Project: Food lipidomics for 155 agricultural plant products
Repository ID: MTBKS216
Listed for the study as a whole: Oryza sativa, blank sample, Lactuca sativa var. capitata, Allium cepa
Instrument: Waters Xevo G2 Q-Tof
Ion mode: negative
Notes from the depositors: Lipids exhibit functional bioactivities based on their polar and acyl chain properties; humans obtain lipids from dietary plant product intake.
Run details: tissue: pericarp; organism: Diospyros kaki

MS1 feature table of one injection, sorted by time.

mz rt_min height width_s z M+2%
324.715 11.80 2.0e2 2 - -
159.891 11.81 2.1e2 2 - -
344.186 11.81 1.5e2 2 - -
485.283 11.81 1.2e2 3 - -
130.037 11.81 2.9e2 1 - -
322.720 11.82 3.0e2 3 - -
695.459 11.82 2.1e2 3 - -
139.006 11.82 1.6e2 1 - -
671.473 11.83 1.6e2 4 - -
262.893 11.83 1.2e2 2 - -
255.824 11.83 3.1e2 3 - -
146.879 11.83 1.2e2 3 - -
146.965 11.84 4.3e2 3 - -
121.031 11.84 1.4e2 2 - -
159.980 11.84 1.5e2 4 - -
320.719 11.85 3.4e2 6 - -
144.883 11.85 3.1e2 5 - -
199.808 11.86 2.5e2 2 - -
197.810 11.86 3.4e2 2 - -
109.043 11.86 3.9e2 3 - -
142.883 11.86 3.0e2 5 - -
195.812 11.87 2.9e2 6 - -
189.861 11.87 1.3e2 3 - -
127.052 11.88 1.8e2 2 - -
146.883 11.89 1.6e2 4 - -
216.877 11.89 1.1e2 3 - -
125.035 11.90 9.9e1 2 - -
221.844 11.90 2.6e2 2 - -
182.839 11.90 2.3e2 1 - -
322.717 11.91 3.1e2 2 - -
124.050 11.91 2.3e2 1 - -
157.967 11.91 1.3e2 1 - -
106.038 11.91 1.2e2 2 - -
134.034 11.91 2.3e2 1 - -
197.812 11.91 3.3e2 2 - -
288.758 11.91 1.3e2 4 - -
158.892 11.92 1.8e2 3 - -
261.891 11.92 1.3e2 3 - -
372.885 11.92 1.0e2 2 - -
243.906 11.93 2.1e2 2 - -
144.879 11.93 4.8e2 4 - -
119.944 11.93 1.6e2 5 - -
148.051 11.94 2.3e2 5 - -
101.935 11.94 1.8e2 1 - -
195.806 11.95 3.4e2 3 - -
142.880 11.95 3.2e2 3 - -
243.951 11.95 1.2e2 2 - -
123.056 11.96 2.8e2 2 - -
107.026 11.96 2.2e2 1 - -
695.465 11.96 3.2e2 1 - -
125.037 11.98 1.2e2 3 - -
150.069 11.99 1.6e2 3 - -
344.192 11.99 1.4e2 2 - -
127.048 12.01 2.6e2 2 - -
112.986 12.01 1.0e2 4 - -
158.896 12.01 1.0e2 2 - -
320.720 12.02 3.1e2 4 - -
142.884 12.02 2.3e2 1 - -
159.979 12.02 1.6e2 2 - -
239.132 12.03 1.6e2 2 - -
137.032 12.04 2.2e2 1 - -
139.008 12.04 2.0e2 6 - -
257.820 12.06 3.2e2 1 - -
243.902 12.06 2.3e2 2 - -
119.950 12.06 1.6e2 1 - -
130.995 12.06 1.4e2 2 - -
121.035 12.07 2.0e2 2 - -
320.713 12.08 3.6e2 6 - -
671.472 12.08 2.2e2 2 - -
101.933 12.08 2.0e2 2 - -
695.460 12.08 1.9e2 2 - -
261.894 12.08 2.2e2 2 - -
221.851 12.08 2.2e2 1 - -
324.707 12.09 3.0e2 2 - -
107.024 12.10 1.3e2 2 - -
159.974 12.11 1.9e2 4 - -
201.958 12.11 1.0e2 2 - -
197.808 12.11 3.2e2 6 - -
344.186 12.11 1.3e2 2 - -
691.441 12.11 1.3e2 1 - -
257.818 12.11 1.2e2 4 - -
231.934 12.12 2.6e2 1 - -
164.896 12.12 9.9e1 2 - -
695.466 12.12 3.9e2 1 - -
195.811 12.13 2.6e2 2 - -
219.845 12.13 4.0e2 6 - -
160.891 12.13 2.0e2 1 - -
322.718 12.14 3.8e2 2 - -
199.803 12.14 2.9e2 2 - -
136.049 12.14 1.5e2 1 - -
106.037 12.15 4.5e2 1 - -
324.715 12.15 2.8e2 1 - -
146.880 12.15 1.0e2 2 - -
320.715 12.15 3.7e2 6 - -
146.964 12.16 4.1e2 4 - -
695.477 12.16 1.6e2 3 - -
237.874 12.16 1.5e2 1 - -
129.933 12.16 1.4e2 2 - -
158.974 12.17 4.8e2 3 - -
696.467 12.17 1.5e2 2 - -
322.720 12.18 2.9e2 3 - -
231.937 12.18 1.9e2 3 - -
138.021 12.18 1.8e2 1 - -
199.802 12.18 2.7e2 3 - -
169.874 12.18 1.9e2 3 - -
127.050 12.18 1.0e2 2 - -
123.055 12.19 1.5e2 3 - -
121.037 12.19 1.1e2 2 - -
243.900 12.19 2.6e2 2 - -
322.717 12.20 4.5e2 2 - -
159.980 12.20 1.3e2 2 - -
187.941 12.21 3.6e2 2 - -
221.846 12.21 2.4e2 3 - -
137.033 12.21 1.6e2 3 - -
139.009 12.22 1.0e2 1 - -
148.049 12.22 1.2e2 2 - -
119.948 12.24 1.4e2 3 - -
113.002 12.24 1.1e2 3 - -
142.883 12.24 3.1e2 3 - -
243.895 12.24 2.7e2 2 - -
671.463 12.24 1.2e2 2 - -
130.042 12.25 1.7e2 2 - -
695.470 12.26 1.9e2 1 - -
322.723 12.26 3.8e2 1 - -
669.451 12.26 2.5e2 2 - -
219.844 12.27 4.0e2 7 - -
261.895 12.27 1.1e2 3 - -
199.804 12.27 3.0e2 2 - -
195.809 12.28 1.7e2 1 - -
127.047 12.28 1.3e2 2 - -
693.451 12.29 1.1e2 2 - -
142.882 12.30 4.7e2 1 - -
257.823 12.30 3.2e2 2 - -
148.050 12.30 1.6e2 2 - -
169.883 12.30 1.4e2 1 - -
144.883 12.30 5.0e2 2 - -
671.460 12.30 1.8e2 2 - -
137.040 12.32 1.5e2 1 - -
255.820 12.32 3.7e2 1 - -
124.051 12.32 1.3e2 2 - -
669.464 12.32 3.0e2 3 - -
130.990 12.32 2.2e2 2 - -
195.809 12.33 2.8e2 1 - -
134.037 12.33 1.6e2 3 - -
318.720 12.33 1.9e2 1 - -
199.804 12.34 1.4e2 2 - -
319.229 12.34 1.2e2 2 - -
322.716 12.34 3.5e2 4 - -
123.056 12.34 1.8e2 3 - -
261.899 12.34 1.7e2 1 - -
159.979 12.35 2.3e2 2 - -
162.894 12.35 1.2e2 1 - -
159.890 12.35 1.2e2 3 - -
144.878 12.36 2.3e2 2 - -
320.714 12.37 5.0e2 1 - -
109.043 12.37 4.6e2 2 - -
197.805 12.37 4.1e2 4 - -
195.813 12.37 2.4e2 3 - -
146.878 12.37 2.6e2 1 - -
695.463 12.37 1.8e2 4 - -
669.440 12.37 1.3e2 2 - -
137.034 12.37 1.2e2 2 - -
261.883 12.37 9.9e1 3 - -
199.807 12.38 2.2e2 2 - -
136.052 12.39 2.1e2 2 - -
121.039 12.39 1.2e2 2 - -
245.959 12.40 2.6e2 1 - -
243.899 12.40 2.2e2 3 - -
197.810 12.40 2.7e2 3 - -
344.195 12.40 1.3e2 2 - -
318.721 12.40 1.1e2 2 - -
324.715 12.40 4.4e2 4 - -
159.970 12.41 2.0e2 2 - -
669.452 12.42 3.1e2 1 - -
430.628 12.42 2.0e2 2 - -
136.051 12.44 1.9e2 2 - -
696.474 12.44 1.2e2 4 - -
106.042 12.44 1.2e2 3 - -
144.885 12.45 2.5e2 2 - -
144.880 12.45 3.7e2 4 - -
146.877 12.45 1.3e2 2 - -
303.943 12.45 1.1e2 3 - -
127.050 12.45 1.8e2 2 - -
344.187 12.45 1.3e2 2 - -
134.032 12.45 1.2e2 3 - -
219.846 12.46 4.8e2 2 - -
101.933 12.46 2.2e2 2 - -
199.807 12.46 1.7e2 2 - -
300.208 12.46 1.3e2 3 - -
494.104 12.46 1.2e2 1 - -
112.999 12.47 2.8e2 2 - -
320.718 12.47 3.4e2 5 - -
123.055 12.47 1.9e2 1 - -
157.933 12.47 1.4e2 1 - -
142.045 12.48 2.6e2 1 - -
430.633 12.48 2.3e2 2 - -
124.051 12.49 2.0e2 1 - -
322.718 12.49 4.6e2 3 - -
221.843 12.49 1.6e2 2 - -
142.882 12.50 2.8e2 9 - -
